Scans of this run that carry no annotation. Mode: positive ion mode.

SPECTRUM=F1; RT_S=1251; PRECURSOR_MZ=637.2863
#M/Z	Height (%)
583.2346	5
582.2447	39
581.4583	8
581.2399	100
526.1746	6
525.1937	15
393.0941	8

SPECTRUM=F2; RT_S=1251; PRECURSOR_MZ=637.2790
#M/Z	Height (%)
583.2407	8
582.2581	42
581.2416	100
526.1968	7
525.1808	10

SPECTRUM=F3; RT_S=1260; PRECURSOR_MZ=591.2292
#M/Z	Height (%)
589.5518	91
589.3214	100
147.1020	62

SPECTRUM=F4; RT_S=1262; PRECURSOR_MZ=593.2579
#M/Z	Height (%)
591.2585	100

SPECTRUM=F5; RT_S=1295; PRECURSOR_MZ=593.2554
#M/Z	Height (%)
533.3214	42
533.2448	100
381.2960	34

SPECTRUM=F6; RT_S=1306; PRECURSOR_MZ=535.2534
#M/Z	Height (%)
382.2927	93
259.1915	100

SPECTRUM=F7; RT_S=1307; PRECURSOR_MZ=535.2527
#M/Z	Height (%)
183.0974	100

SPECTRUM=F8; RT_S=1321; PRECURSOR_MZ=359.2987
#M/Z	Height (%)
342.2983	6
341.3057	24
268.2780	5
267.2674	19
249.2612	7
179.1892	6
167.1786	4
137.1327	11
127.1586	4
125.1353	8
123.1230	7
113.1343	5
111.1180	12
109.1003	42
100.1188	5
99.1151	19
97.1015	27
95.0852	85
86.1035	8
85.1001	76
83.0839	28
81.0693	35
71.0849	100
69.0700	19
67.0544	27

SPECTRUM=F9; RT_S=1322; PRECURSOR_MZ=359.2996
#M/Z	Height (%)
342.3043	8
341.3004	12
285.2811	7
267.2653	26
249.2525	4
137.1319	15
125.1330	6
123.1159	15
113.1316	6
111.1145	11
109.1013	36
99.1174	13
98.1191	5
97.1002	42
96.0867	5
95.0860	70
89.0572	5
85.1014	73
83.0860	32
81.0696	45
71.0852	100
69.0710	21
67.0551	17
57.0702	5

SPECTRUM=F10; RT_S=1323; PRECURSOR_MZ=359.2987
#M/Z	Height (%)
342.3027	6
341.3051	16
285.2802	6
267.2677	24
137.1306	18
127.1467	6
125.1308	5
123.1178	15
113.1343	8
111.1165	20
110.1063	7
109.1006	48
99.1158	18
97.1009	44
96.0902	9
95.0856	83
86.1027	6
85.1010	92
85.0639	5
83.0850	42
82.0724	4
81.0691	29
72.0897	7
71.0852	100
69.0684	18
67.0540	22
57.0701	6

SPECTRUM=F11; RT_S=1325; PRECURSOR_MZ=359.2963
#M/Z	Height (%)
341.3108	17
303.2846	6
285.2756	9
268.2661	10
267.2689	24
249.2558	5
165.1948	4
165.1530	4
137.1313	8
125.1342	4
123.1171	18
113.1364	7
111.1147	15
109.1012	34
103.0752	5
99.1152	15
97.1009	39
96.0900	4
95.0845	100
86.1053	7
85.1016	71
83.0859	35
82.0729	5
81.0699	52
72.0871	10
71.0851	99
69.0696	18
67.0549	19
58.0734	4
57.0701	5

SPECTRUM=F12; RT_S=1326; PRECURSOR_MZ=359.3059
#M/Z	Height (%)
342.3210	7
341.3114	16
285.2802	20
268.2682	7
267.2694	15
249.2624	6
215.1981	5
151.1546	7
147.0703	6
137.1318	15
127.1463	8
123.1166	21
113.1341	7
111.1183	17
109.1023	51
99.1168	28
98.0998	5
97.1009	39
96.0851	5
95.0850	66
93.0705	5
86.1017	6
85.1008	68
84.0887	4
83.0858	20
82.0679	7
81.0703	53
72.0879	12
71.0851	100
69.0689	23
67.0542	28

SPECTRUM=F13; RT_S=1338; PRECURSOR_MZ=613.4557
#M/Z	Height (%)
596.4690	15
595.4685	39
539.4444	11
517.4187	12
514.4389	11
503.3799	10
489.3410	14
389.3099	20
337.2691	29
336.2521	15
335.2556	100
333.2688	19
333.2366	14
313.2487	12
261.2176	34
259.2056	29
229.2113	16
201.1927	11
197.1416	12
187.1680	12
185.1258	19
177.1702	11
173.1471	16
161.1306	21
149.1288	10
145.1008	10
137.1326	10
135.1170	12
123.1119	31
119.0884	16
110.1065	11
107.0783	13
95.0828	12
81.0705	30
70.0785	14
67.0526	10

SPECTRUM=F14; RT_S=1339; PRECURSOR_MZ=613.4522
#M/Z	Height (%)
596.5411	38
596.4595	38
595.4939	41
543.3812	34
503.3865	28
489.3860	36
475.3021	26
341.2820	24
337.3351	48
337.2590	63
336.2678	33
335.2545	100
333.2444	52
323.2673	26
295.2393	31
280.2342	26
261.2166	72
260.2512	22
259.2003	62
241.1844	26
217.1934	28
215.1759	22
177.1424	37
173.1335	27
165.1362	32
149.1289	30
149.0930	25
121.0999	32
95.0823	22
81.0674	30

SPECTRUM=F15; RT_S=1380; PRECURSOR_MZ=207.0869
#M/Z	Height (%)
178.0568	6
177.0784	18
177.0576	16
176.0822	78
175.0762	8
163.0787	15
162.0639	14
161.1347	5
161.0599	100
160.0478	5
151.0778	8
149.0602	20
147.0795	7
145.0677	6
134.0684	6
133.0652	44
132.0563	10
131.0470	14
129.0380	14
121.0627	10
118.0427	6
117.0747	7
115.0509	11
109.0603	8
107.0512	9
105.0691	7
103.0591	9
91.0545	22
79.0526	10
77.0395	5
65.0375	6

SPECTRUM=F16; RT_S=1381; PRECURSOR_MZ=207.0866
#M/Z	Height (%)
192.0734	6
178.0628	4
177.0781	17
176.0840	63
175.0760	15
163.1097	4
163.0742	10
162.0649	10
161.0612	100
160.0504	4
151.0729	10
149.0614	20
147.0818	7
146.0692	7
145.0646	10
135.0425	5
133.0642	42
132.0588	7
131.0513	10
130.0392	4
129.0294	4
122.1008	4
121.0631	19
119.0470	5
118.0413	4
115.0537	7
107.0486	10
105.0678	11
105.0319	6
103.0559	5
91.0554	9
78.0496	6
77.0373	5

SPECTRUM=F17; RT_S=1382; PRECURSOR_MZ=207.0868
#M/Z	Height (%)
191.0704	4
177.0866	12
177.0521	14
176.0826	68
175.0740	13
164.0835	5
163.0781	8
162.0636	11
161.0598	100
159.0580	4
151.0753	10
149.0606	12
148.0874	6
147.0816	6
146.0724	4
145.0663	4
134.0736	4
133.0641	42
132.0567	8
131.0493	15
129.0345	5
121.0646	17
119.0508	5
115.0525	6
105.0698	9
91.0523	11

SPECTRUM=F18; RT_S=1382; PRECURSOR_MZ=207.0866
#M/Z	Height (%)
192.0757	5
191.0667	5
177.0858	11
177.0563	11
176.0814	69
175.0745	7
163.0723	10
162.0653	13
161.0594	100
151.0770	12
149.0591	14
147.0790	6
146.0697	6
145.0655	10
133.0671	18
132.0593	5
131.0485	8
129.0340	6
121.0637	13
117.0693	9
115.0528	6
107.0495	6
105.0703	5
103.0545	6
91.0554	6
79.0533	4

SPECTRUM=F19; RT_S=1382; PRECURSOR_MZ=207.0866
#M/Z	Height (%)
177.0840	10
177.0570	11
176.0827	53
175.0778	10
163.0735	10
162.0647	9
161.0593	100
151.0741	8
149.0604	12
147.0798	10
145.0653	10
133.0645	34
132.0564	7
131.0492	7
129.0328	8
121.0683	5
118.0388	8
117.0683	5
115.0545	11
105.0726	5
91.0534	9
79.0530	6

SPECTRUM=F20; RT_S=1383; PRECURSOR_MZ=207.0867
#M/Z	Height (%)
191.0727	5
178.0569	5
177.0831	8
177.0590	11
176.0825	49
175.0735	15
163.0745	11
162.0625	12
161.0609	100
151.0751	12
149.0611	12
147.0800	6
146.0697	5
145.0635	8
133.0640	28
132.0566	6
131.0470	9
129.0371	7
121.0640	12
115.0544	7
107.0471	8
105.0722	7
91.0524	8

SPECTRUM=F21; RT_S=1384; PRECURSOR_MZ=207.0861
#M/Z	Height (%)
177.0876	7
177.0579	13
176.0829	64
175.0768	5
164.0828	4
163.0782	9
162.0645	8
161.0594	100
159.0496	5
151.0755	10
149.0606	15
147.0789	7
146.0692	6
145.0635	15
145.0304	5
134.0693	5
133.0654	37
131.0500	7
130.0404	7
129.0365	6
121.0638	6
117.0672	6
115.0523	7
107.0481	8
106.0406	5
105.0664	7
103.0532	5
95.0534	4
91.0534	6

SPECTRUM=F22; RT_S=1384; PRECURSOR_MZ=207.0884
#M/Z	Height (%)
192.0785	6
191.0733	5
177.0885	12
177.0542	13
176.0811	62
175.0771	15
164.0827	6
163.0768	4
162.0645	10
161.0599	100
160.0545	4
151.0785	9
149.0614	14
148.0924	5
147.0821	7
145.0638	7
138.0668	5
134.0671	8
133.0660	32
132.0563	9
131.0486	7
127.0669	5
121.0656	8
117.0726	7
115.0521	4
107.0482	8
105.0669	6
104.0623	4
103.0517	7
91.0524	9
79.0521	5

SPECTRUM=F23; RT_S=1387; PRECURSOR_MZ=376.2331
#M/Z	Height (%)
358.3161	39
358.2433	45
302.1808	100
293.1914	52
292.2103	58
210.2086	49

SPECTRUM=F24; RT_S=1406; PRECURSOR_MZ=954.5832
#M/Z	Height (%)
954.5897	8
615.5177	11
614.5780	8
614.4840	50
613.4818	100
596.4675	5
595.5667	6
595.4783	10
544.3799	5
521.4677	5
504.3959	5
435.3577	5
384.3533	6
337.2701	9
336.2629	8
335.3919	5
335.2583	55
333.2394	12
325.1138	6
305.1921	6
293.2293	5
263.2400	6
261.2113	9
213.1516	5

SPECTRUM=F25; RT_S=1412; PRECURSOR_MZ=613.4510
#M/Z	Height (%)
596.4647	39
595.5599	44
595.4726	85
540.6398	18
521.4330	26
515.3712	24
505.3745	19
489.3750	19
361.2648	31
349.2693	19
337.2733	25
336.2593	25
335.2552	100
334.2496	20
333.2495	44
323.2654	25
261.2180	89
259.2028	62
245.2153	22
241.1862	21
213.1819	20
189.1617	30
173.1345	24
159.1179	21
149.1330	55
147.1214	23
137.1263	25
135.1187	29
133.1041	25
123.1152	41
121.0986	28
109.1007	44
95.0873	34
94.0768	27
93.0689	39
81.0788	22

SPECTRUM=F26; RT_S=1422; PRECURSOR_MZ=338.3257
#M/Z	Height (%)
247.2430	6
195.1725	6
177.1618	10
163.1460	14
156.1355	10
153.1255	10
149.1333	22
142.1239	12
139.1127	13
135.1152	23
128.1096	16
125.1311	15
125.0938	20
123.1153	9
121.1006	32
114.0913	36
111.1147	32
111.0783	26
109.1004	22
107.0841	32
100.0748	34
98.1046	9
97.1011	82
97.0648	31
95.0858	29
93.0692	22
86.0588	11
85.1020	29
83.0855	100
83.0471	9
81.0702	34
79.0538	6
72.0837	7
71.0854	35
69.0692	60
67.0536	17

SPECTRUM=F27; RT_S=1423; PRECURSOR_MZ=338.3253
#M/Z	Height (%)
303.3042	9
170.1541	7
167.1487	8
163.1462	11
156.1359	12
153.1268	11
149.1313	28
142.1230	12
139.1117	17
135.1156	24
128.1067	21
125.1328	15
125.0945	24
123.1168	14
121.1021	23
114.0927	38
111.1167	30
111.0807	31
109.1018	26
107.0861	24
101.0778	8
100.0762	44
98.1008	11
97.1000	100
97.0654	21
95.0851	46
93.0693	25
86.0593	17
85.1016	28
83.0853	98
81.0694	38
79.0533	8
72.0807	9
71.0845	50
69.0690	90
67.0537	17

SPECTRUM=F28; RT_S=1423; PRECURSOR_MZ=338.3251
#M/Z	Height (%)
321.3169	7
177.1692	7
163.1498	12
156.1382	7
153.1276	7
149.1326	19
142.1232	10
139.1109	13
135.1163	23
128.1062	20
125.1276	10
125.0975	18
123.1173	11
122.1042	7
121.0996	37
114.0916	32
111.1156	38
111.0796	35
109.1014	25
107.0840	14
100.0762	35
97.1006	72
97.0638	33
95.0856	43
93.0688	14
86.0978	8
86.0593	13
85.1003	18
83.0850	100
83.0483	8
81.0700	25
79.0528	8
72.0815	7
71.0845	39
69.0693	63
67.0549	16

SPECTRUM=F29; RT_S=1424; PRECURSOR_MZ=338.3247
#M/Z	Height (%)
321.3133	7
303.2993	10
177.1627	9
167.1389	8
163.1522	7
153.1269	11
149.1327	18
142.1221	14
139.1090	13
135.1167	34
128.1097	17
125.1310	11
125.0972	20
123.1173	11
121.1013	22
114.0916	35
111.1166	29
111.0802	29
109.1002	30
107.0855	22
100.0752	43
98.1048	7
97.1007	100
97.0647	25
95.0858	31
93.0703	19
86.0597	20
85.1011	25
84.0875	8
83.0854	98
81.0696	37
79.0557	7
71.0851	32
70.0712	9
69.0694	75
67.0539	15

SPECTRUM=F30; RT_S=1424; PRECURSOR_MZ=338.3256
#M/Z	Height (%)
321.3206	8
303.3036	12
177.1641	9
167.1413	9
163.1485	13
156.1385	9
153.1279	10
149.1323	21
142.1205	13
139.1114	17
137.1291	9
135.1149	35
128.1067	25
125.1331	11
125.0957	20
123.1165	12
121.1010	28
114.0908	51
111.1164	49
111.0799	26
109.1006	25
107.0854	17
100.0754	37
97.1014	84
97.0658	23
95.0852	62
93.0706	27
86.0964	8
86.0600	22
85.1002	28
83.0854	100
81.0691	48
79.0541	10
71.0848	46
69.0706	80
67.0535	20

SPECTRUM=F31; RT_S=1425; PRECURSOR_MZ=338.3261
#M/Z	Height (%)
321.3140	10
303.3043	7
184.1656	7
163.1474	12
156.1404	7
153.1281	11
149.1320	20
142.1225	14
139.1116	12
135.1168	37
128.1058	30
125.1358	6
125.0972	16
123.1151	16
121.1011	25
114.0910	41
111.1177	30
111.0804	29
109.1010	34
107.0863	19
100.0757	35
97.1010	80
97.0659	24
95.0860	40
93.0698	23
86.0604	14
85.1004	30
84.0886	9
83.0854	100
83.0493	7
81.0702	33
79.0541	16
72.0819	7
71.0847	35
69.0693	70
67.0548	10

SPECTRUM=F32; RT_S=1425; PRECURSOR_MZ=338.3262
#M/Z	Height (%)
321.3200	8
303.3003	12
177.1618	7
163.1460	14
156.1386	13
153.1261	9
149.1330	15
142.1248	10
139.1127	10
137.1294	8
135.1175	31
128.1085	17
125.1309	14
125.0966	14
123.1149	9
121.1021	26
114.0902	41
111.1161	42
111.0813	22
109.1013	28
107.0860	18
100.0758	33
97.1013	74
97.0640	22
95.0850	44
93.0705	18
86.0592	19
85.1011	26
84.0881	7
83.0849	100
81.0694	42
79.0534	7
72.0826	8
71.0860	43
69.0697	67
67.0533	15

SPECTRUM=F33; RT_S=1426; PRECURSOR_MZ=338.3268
#M/Z	Height (%)
303.3065	12
177.1643	9
170.1528	10
163.1454	15
156.1373	11
153.1269	10
149.1321	23
142.1244	13
139.1115	14
135.1161	36
128.1089	16
125.1315	14
125.0964	24
123.1155	13
121.1008	35
114.0919	56
111.1168	45
111.0784	34
109.1024	31
107.0850	31
100.0761	26
98.1043	11
97.1015	76
97.0653	39
96.0843	9
95.0853	57
93.0715	25
86.0595	20
85.1006	38
84.0884	10
83.0850	100
81.0690	60
79.0531	19
71.0856	44
69.0692	89
67.0533	23

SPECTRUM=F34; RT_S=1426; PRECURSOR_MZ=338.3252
#M/Z	Height (%)
321.3116	7
303.3007	11
296.3116	7
170.1550	7
163.1517	9
149.1322	25
142.1207	13
139.1149	10
135.1150	27
128.1069	19
125.1336	11
125.0956	19
123.1151	16
121.0999	31
114.0923	36
112.1168	9
111.1165	42
111.0788	29
109.1018	27
107.0851	17
100.0759	26
97.1012	63
97.0646	23
95.0860	43
93.0699	15
86.1016	7
86.0600	21
85.1000	34
84.0863	7
83.0854	100
81.0695	38
79.0528	12
72.0811	10
71.0846	30
69.0697	64
67.0529	20

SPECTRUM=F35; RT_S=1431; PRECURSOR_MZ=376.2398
#M/Z	Height (%)
358.2653	33
302.1877	54
293.1927	24
292.2039	100
209.1248	31

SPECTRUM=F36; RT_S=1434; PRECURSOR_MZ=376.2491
#M/Z	Height (%)
302.1823	100
294.2199	26
293.2544	38
293.1782	41
292.2177	43
209.1257	28

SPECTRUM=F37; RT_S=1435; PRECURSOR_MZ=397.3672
#M/Z	Height (%)
215.1821	53
173.1301	41
147.1186	100
137.1305	63
125.1311	52
109.0996	39
97.1066	37
81.0656	49

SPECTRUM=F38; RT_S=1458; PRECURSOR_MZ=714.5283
#M/Z	Height (%)
698.5331	10
697.5427	26
696.5345	66
536.4973	6
535.4916	41
534.4862	100
519.4896	5
518.4829	15
517.4929	30
516.4763	58
505.5163	7
504.4745	14
324.2967	5
312.2381	6
272.2524	9
263.2503	5
262.2516	47

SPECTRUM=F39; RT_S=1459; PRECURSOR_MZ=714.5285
#M/Z	Height (%)
698.7167	5
698.5787	7
698.5092	5
697.5447	30
696.5439	60
573.0930	13
552.4980	7
536.4838	6
535.4949	48
534.6245	10
534.4901	100
530.6851	6
519.5042	5
518.4738	22
517.4755	21
516.6230	6
516.4741	72
505.4725	10
504.4878	7
280.2605	5
272.2602	5
263.2648	10
262.2514	47
203.1744	5
85.0235	5

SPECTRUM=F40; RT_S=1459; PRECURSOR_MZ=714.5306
#M/Z	Height (%)
698.5425	7
697.6734	7
697.5445	30
696.5405	62
536.5015	7
535.6117	6
535.4885	35
534.4857	100
518.4890	14
517.5590	9
517.4710	37
516.4764	67
504.4874	7
431.3748	4
282.2308	6
273.2464	5
272.2502	6
263.2559	14
262.2513	46
245.2266	6
213.1723	5
105.0787	5
91.0518	4

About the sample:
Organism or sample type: Eremophila magnifica
Mass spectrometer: micrOTOF-Q II
Setting: eremean
Material: leaf extract
Phylogenetic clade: h
Dataset: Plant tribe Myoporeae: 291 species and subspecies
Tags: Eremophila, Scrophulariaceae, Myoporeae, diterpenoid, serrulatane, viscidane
